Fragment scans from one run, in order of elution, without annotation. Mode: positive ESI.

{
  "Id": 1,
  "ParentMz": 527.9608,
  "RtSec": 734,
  "masses": [363.8317, 507.9549, 521.6263, 527.9609],
  "heights": [0.01, 0.01, 0.01, 1.00]
}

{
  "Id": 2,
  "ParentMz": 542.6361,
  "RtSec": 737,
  "masses": [520.0189, 526.9432, 536.3675, 542.6365],
  "heights": [0.01, 0.01, 0.01, 1.00]
}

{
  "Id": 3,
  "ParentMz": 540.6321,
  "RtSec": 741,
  "masses": [67.0149, 131.0696, 131.8763, 133.0834, 217.0592, 221.1342, 358.8928, 520.6508, 520.9866, 535.3284, 535.9630, 537.6305, 540.6317],
  "heights": [0.01, 0.01, 0.01, 0.01, 0.01, 0.01, 0.02, 0.01, 0.02, 0.07, 0.02, 0.01, 1.00]
}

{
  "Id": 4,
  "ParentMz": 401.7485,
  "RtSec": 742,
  "masses": [80.0530, 89.0615, 102.0682, 124.0808, 133.0868, 145.0631, 155.0996, 177.1134, 199.1278, 221.1400, 234.1458, 243.1519, 250.8211, 265.1649, 265.8381, 279.8406, 294.8511, 301.8446, 309.1927, 323.8686, 354.9915, 401.7497],
  "heights": [0.01, 0.03, 0.02, 0.02, 0.06, 0.01, 0.03, 0.07, 0.07, 0.09, 0.01, 0.04, 0.01, 0.06, 0.01, 0.03, 0.01, 0.01, 0.08, 0.02, 0.01, 1.00]
}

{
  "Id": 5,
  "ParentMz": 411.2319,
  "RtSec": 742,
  "masses": [111.0410, 168.1069, 175.0951, 177.1147, 199.0937, 199.1283, 221.1378, 263.1419, 277.8162, 301.1623, 364.9024, 367.9016, 375.2319, 381.1953, 384.9710, 396.7264, 411.2316],
  "heights": [0.01, 0.01, 0.01, 0.03, 0.01, 0.03, 0.02, 0.02, 0.02, 0.01, 0.02, 0.01, 0.01, 0.01, 0.02, 0.01, 1.00]
}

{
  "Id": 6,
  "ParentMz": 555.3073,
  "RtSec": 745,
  "masses": [73.0268, 87.0423, 89.0606, 133.0875, 177.1096, 221.1419, 372.1038, 416.2217, 419.7593, 424.7704, 442.4523, 526.3210, 531.5228, 534.3065, 535.3264, 535.6608, 536.0057, 549.9934, 550.0324, 550.3616, 551.3357, 555.3059],
  "heights": [0.02, 0.01, 0.01, 0.01, 0.02, 0.01, 0.01, 0.01, 0.01, 0.01, 0.02, 0.02, 0.02, 0.01, 0.02, 0.04, 0.01, 0.03, 0.01, 0.01, 0.01, 1.00]
}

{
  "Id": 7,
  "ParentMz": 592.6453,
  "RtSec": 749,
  "masses": [241.1168, 267.1821, 337.9719, 527.2685, 544.7462, 570.9792, 572.0225, 572.3342, 572.4526, 572.6777, 573.2011, 574.7830, 577.3085, 577.6416, 577.9743, 578.1768, 578.3077, 586.9728, 587.0114, 592.6462],
  "heights": [0.03, 0.01, 0.01, 0.01, 0.01, 0.02, 0.04, 0.02, 0.01, 0.01, 0.01, 0.01, 0.13, 0.09, 0.05, 0.01, 0.01, 0.01, 0.01, 1.00]
}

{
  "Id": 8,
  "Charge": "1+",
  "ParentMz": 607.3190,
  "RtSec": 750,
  "masses": [79.0530, 86.0960, 145.0179, 166.0925, 189.0461, 212.0994, 233.0700, 277.0957, 503.9324, 504.2667, 518.6057, 547.9567, 548.6279, 562.6219, 577.3084, 577.6407, 577.9828, 591.9837, 592.3174, 592.4468, 592.6517, 592.9827],
  "heights": [0.04, 0.03, 0.05, 0.03, 0.05, 0.03, 0.08, 0.08, 0.03, 0.07, 0.06, 0.04, 0.03, 0.04, 0.25, 0.15, 0.07, 0.76, 1.00, 0.03, 0.51, 0.10]
}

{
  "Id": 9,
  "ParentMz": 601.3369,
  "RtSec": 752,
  "masses": [579.6627, 590.5944, 593.9878, 601.3386],
  "heights": [0.01, 0.01, 0.01, 1.00]
}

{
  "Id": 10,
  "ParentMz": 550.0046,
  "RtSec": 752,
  "masses": [70.0082, 73.0277, 73.0627, 89.0575, 117.0902, 124.0809, 133.0850, 177.1135, 199.1225, 221.1376, 243.1481, 265.1673, 287.1768, 368.2296, 397.2383, 419.7556, 441.2705, 485.2990, 485.8050, 516.3131, 529.3252, 550.0031],
  "heights": [0.01, 0.01, 0.01, 0.01, 0.01, 0.01, 0.03, 0.01, 0.02, 0.04, 0.02, 0.04, 0.02, 0.01, 0.01, 0.01, 0.01, 0.01, 0.01, 0.01, 0.01, 1.00]
}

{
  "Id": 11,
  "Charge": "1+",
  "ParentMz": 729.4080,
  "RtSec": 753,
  "masses": [69.0712, 81.0334, 83.0483, 91.0529, 135.0789, 137.0974, 149.0972, 157.0995, 169.1027, 173.0931, 243.1371, 351.1907, 375.2426, 406.2510, 419.2141, 473.2715, 512.2650, 609.3751, 652.9971, 660.3307, 714.3148, 729.4083],
  "heights": [0.04, 0.15, 0.03, 0.05, 0.05, 0.07, 0.04, 0.03, 0.05, 0.04, 0.03, 0.05, 0.03, 0.03, 0.04, 0.04, 0.04, 0.03, 0.04, 0.04, 0.03, 1.00]
}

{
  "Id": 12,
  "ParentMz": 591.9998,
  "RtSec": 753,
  "masses": [80.0470, 89.0604, 177.1107, 188.1009, 232.1340, 243.1496, 263.1368, 364.2110, 570.3209, 570.6449, 570.9938, 572.0070, 572.3417, 572.6822, 577.3101, 586.3505, 592.0012],
  "heights": [0.01, 0.01, 0.01, 0.01, 0.01, 0.01, 0.01, 0.01, 0.01, 0.01, 0.01, 0.03, 0.03, 0.01, 0.03, 0.01, 1.00]
}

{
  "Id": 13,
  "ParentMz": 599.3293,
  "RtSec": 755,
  "masses": [177.1092, 188.1069, 343.8384, 564.9955, 572.3319, 579.3627, 579.6702, 580.0211, 581.4769, 589.5201, 591.3085, 593.0215, 593.3610, 595.5381, 597.6219, 599.3320],
  "heights": [0.01, 0.01, 0.01, 0.01, 0.01, 0.01, 0.01, 0.01, 0.01, 0.02, 0.01, 0.02, 0.01, 0.01, 0.01, 1.00]
}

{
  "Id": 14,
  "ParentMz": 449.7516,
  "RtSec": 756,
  "masses": [112.0739, 133.0841, 195.1214, 248.7991, 262.1244, 265.1656, 266.1663, 279.8439, 288.1822, 300.9458, 309.1880, 434.7677, 435.5277, 438.2596, 438.9972, 439.5241, 445.4967, 445.7755, 446.0239, 446.2469, 446.2807, 449.7526],
  "heights": [0.02, 0.02, 0.01, 0.02, 0.01, 0.01, 0.02, 0.02, 0.02, 0.01, 0.01, 0.03, 0.03, 0.01, 0.01, 0.02, 0.03, 0.10, 0.20, 0.02, 0.05, 1.00]
}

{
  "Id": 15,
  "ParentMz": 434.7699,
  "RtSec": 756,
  "masses": [89.0600, 111.0726, 133.0856, 135.1000, 155.1024, 177.1107, 190.1215, 199.1259, 221.1413, 243.1546, 265.1646, 287.1771, 309.1936, 324.2018, 324.8193, 353.2214, 354.2213, 367.8992, 414.1794, 415.2503, 417.9735, 434.7697],
  "heights": [0.03, 0.02, 0.05, 0.01, 0.02, 0.05, 0.01, 0.02, 0.02, 0.04, 0.05, 0.03, 0.08, 0.04, 0.01, 0.02, 0.01, 0.01, 0.01, 0.02, 0.02, 1.00]
}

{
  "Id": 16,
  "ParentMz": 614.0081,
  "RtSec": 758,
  "masses": [89.0585, 254.1490, 373.2390, 441.2694, 593.7014, 594.0233, 594.3498, 594.6998, 603.0049, 608.6715, 609.0161, 614.0058],
  "heights": [0.01, 0.02, 0.01, 0.01, 0.01, 0.03, 0.02, 0.01, 0.01, 0.01, 0.03, 1.00]
}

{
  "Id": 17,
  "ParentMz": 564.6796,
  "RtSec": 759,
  "masses": [89.0600, 118.0963, 133.0838, 175.0925, 177.1131, 199.1264, 221.1391, 234.1446, 243.1528, 265.1663, 323.8682, 327.1958, 353.2167, 375.2359, 397.2509, 441.7813, 485.2896, 558.6869, 559.9771, 561.9179, 562.5984, 564.6796],
  "heights": [0.01, 0.02, 0.03, 0.01, 0.02, 0.08, 0.04, 0.01, 0.03, 0.02, 0.03, 0.01, 0.02, 0.01, 0.01, 0.02, 0.02, 0.02, 0.01, 0.01, 0.01, 1.00]
}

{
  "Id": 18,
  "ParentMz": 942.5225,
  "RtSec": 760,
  "masses": [870.1039, 910.5381, 911.0194, 913.0734, 932.4963, 939.9632, 942.5213],
  "heights": [0.01, 0.01, 0.01, 0.01, 0.01, 0.02, 1.00]
}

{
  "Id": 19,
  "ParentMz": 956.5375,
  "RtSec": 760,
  "masses": [838.9997, 932.9888, 934.4769, 946.0165, 947.9385, 952.5740, 953.3557, 953.4295, 953.4932, 954.7526, 956.5413],
  "heights": [0.01, 0.01, 0.01, 0.01, 0.01, 0.01, 0.02, 0.01, 0.01, 0.01, 1.00]
}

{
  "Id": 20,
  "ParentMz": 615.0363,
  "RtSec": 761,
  "masses": [89.0599, 124.0786, 133.0836, 166.0903, 168.1076, 177.1109, 188.1032, 210.1166, 243.1487, 250.8271, 274.1833, 280.1509, 309.1906, 315.1944, 529.3948, 579.7003, 594.3602, 609.0107, 609.1883, 612.0349, 612.6619, 615.0362],
  "heights": [0.01, 0.01, 0.05, 0.02, 0.02, 0.03, 0.03, 0.03, 0.01, 0.02, 0.02, 0.03, 0.03, 0.03, 0.02, 0.02, 0.02, 0.02, 0.03, 0.03, 0.01, 1.00]
}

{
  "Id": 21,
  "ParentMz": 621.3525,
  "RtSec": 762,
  "masses": [89.0590, 177.1151, 188.1053, 221.1372, 233.7875, 263.1364, 302.1804, 353.2147, 377.2165, 572.3460, 599.9907, 601.3539, 601.6790, 602.0281, 606.6569, 607.0007, 615.9881, 621.3523],
  "heights": [0.01, 0.01, 0.02, 0.01, 0.01, 0.03, 0.01, 0.01, 0.01, 0.01, 0.02, 0.01, 0.01, 0.03, 0.03, 0.02, 0.03, 1.00]
}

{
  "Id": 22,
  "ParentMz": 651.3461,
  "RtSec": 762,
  "masses": [89.0563, 90.0596, 259.0830, 306.1533, 467.1271, 519.0433, 577.4913, 607.9945, 629.6912, 630.6978, 631.3920, 634.8271, 634.8834, 634.9305, 636.0102, 636.3442, 636.6868, 636.9966, 645.3976, 646.0135, 647.8961, 651.3464],
  "heights": [0.01, 0.01, 0.01, 0.02, 0.02, 0.01, 0.01, 0.01, 0.01, 0.02, 0.01, 0.02, 0.01, 0.01, 0.07, 0.10, 0.02, 0.01, 0.01, 0.02, 0.02, 1.00]
}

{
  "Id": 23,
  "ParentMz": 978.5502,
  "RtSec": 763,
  "masses": [703.3162, 775.2607, 949.9418, 971.5603, 973.4012, 975.4846, 975.9292, 976.5652, 976.6228, 976.7151, 976.8611, 976.9328, 977.0157, 978.5526],
  "heights": [0.01, 0.02, 0.02, 0.01, 0.02, 0.02, 0.02, 0.02, 0.03, 0.01, 0.02, 0.01, 0.03, 1.00]
}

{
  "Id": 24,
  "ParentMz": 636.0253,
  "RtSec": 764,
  "masses": [113.0568, 175.0994, 221.1354, 350.1813, 430.2546, 485.2964, 557.3360, 576.0069, 614.0074, 616.3702, 616.6862, 621.3356, 623.6785, 625.2296, 630.3792, 636.0262],
  "heights": [0.02, 0.01, 0.01, 0.01, 0.02, 0.02, 0.02, 0.02, 0.01, 0.03, 0.01, 0.02, 0.02, 0.01, 0.03, 1.00]
}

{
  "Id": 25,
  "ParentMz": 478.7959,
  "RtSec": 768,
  "masses": [73.0302, 89.0610, 124.0811, 133.0843, 134.0900, 177.1148, 199.1261, 200.1294, 221.1369, 243.1530, 250.8278, 265.1665, 265.8296, 280.1743, 287.1794, 301.8433, 309.6946, 353.2177, 368.2279, 397.2510, 430.2490, 478.7960],
  "heights": [0.01, 0.03, 0.01, 0.02, 0.01, 0.02, 0.03, 0.01, 0.03, 0.08, 0.03, 0.04, 0.02, 0.02, 0.03, 0.02, 0.01, 0.02, 0.01, 0.01, 0.01, 1.00]
}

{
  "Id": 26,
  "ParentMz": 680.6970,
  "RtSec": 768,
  "masses": [322.0241, 636.3627, 659.0405, 659.3695, 659.6569, 665.3594, 665.6946, 665.9161, 666.0259, 666.3683, 669.0305, 670.7156, 677.1480, 680.7009],
  "heights": [0.02, 0.01, 0.01, 0.02, 0.01, 0.12, 0.12, 0.01, 0.04, 0.01, 0.01, 0.01, 0.02, 1.00]
}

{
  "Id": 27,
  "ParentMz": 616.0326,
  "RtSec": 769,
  "masses": [89.0576, 133.0861, 242.7563, 320.1838, 399.2547, 517.9474, 529.3199, 549.4828, 565.7319, 570.8577, 571.3483, 587.0197, 597.4645, 600.6536, 601.3696, 612.7014, 613.6389, 616.0314],
  "heights": [0.01, 0.03, 0.01, 0.02, 0.03, 0.01, 0.01, 0.02, 0.02, 0.02, 0.01, 0.01, 0.01, 0.01, 0.03, 0.01, 0.02, 1.00]
}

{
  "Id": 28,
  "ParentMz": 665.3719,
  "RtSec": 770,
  "masses": [86.0960, 133.0850, 232.1260, 282.1894, 488.8947, 527.2940, 564.0465, 613.3289, 643.1962, 643.6909, 644.0259, 645.3879, 645.7145, 646.0660, 650.6839, 651.2180, 660.0806, 662.3643, 662.8286, 665.3699],
  "heights": [0.01, 0.01, 0.01, 0.01, 0.02, 0.02, 0.02, 0.02, 0.03, 0.02, 0.07, 0.04, 0.01, 0.01, 0.02, 0.01, 0.01, 0.03, 0.01, 1.00]
}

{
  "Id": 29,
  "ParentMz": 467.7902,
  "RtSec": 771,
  "masses": [58.0395, 89.0609, 133.0863, 177.1142, 221.1389, 243.1497, 251.1579, 265.1664, 279.8485, 287.1793, 307.1635, 309.1943, 324.2045, 371.2318, 375.2305, 411.9248, 446.7652, 456.2760, 461.4666, 467.7882],
  "heights": [0.04, 0.02, 0.05, 0.05, 0.03, 0.07, 0.02, 0.07, 0.02, 0.02, 0.02, 0.06, 0.03, 0.01, 0.02, 0.01, 0.04, 0.02, 0.01, 1.00]
}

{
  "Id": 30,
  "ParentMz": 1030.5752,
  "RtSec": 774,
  "masses": [796.5326, 825.2372, 953.0508, 991.0648, 998.5660, 1009.1793, 1021.9287, 1030.5741],
  "heights": [0.01, 0.01, 0.01, 0.02, 0.01, 0.01, 0.01, 1.00]
}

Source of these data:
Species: Mus musculus
Mass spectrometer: 6545 Q-TOF LC/MS
Study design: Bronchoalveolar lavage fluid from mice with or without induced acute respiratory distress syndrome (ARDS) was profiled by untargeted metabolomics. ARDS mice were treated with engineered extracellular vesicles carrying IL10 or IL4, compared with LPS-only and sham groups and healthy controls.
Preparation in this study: BALF extracted with chloroform-methanol-water (1:3:1); LC-MS/MS on Agilent 6545 Q-TOF, Poroshell 120 SB-C18 column (2.1x100 mm, 2.7 um), positive mode.
Treatment: untreated
Extract: chloroform-methanol-water (1:3:1)
Material: bronchoalveolar lavage fluid
Latitude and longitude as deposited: 40.00 N, 83.02 W
Health: healthy
Project: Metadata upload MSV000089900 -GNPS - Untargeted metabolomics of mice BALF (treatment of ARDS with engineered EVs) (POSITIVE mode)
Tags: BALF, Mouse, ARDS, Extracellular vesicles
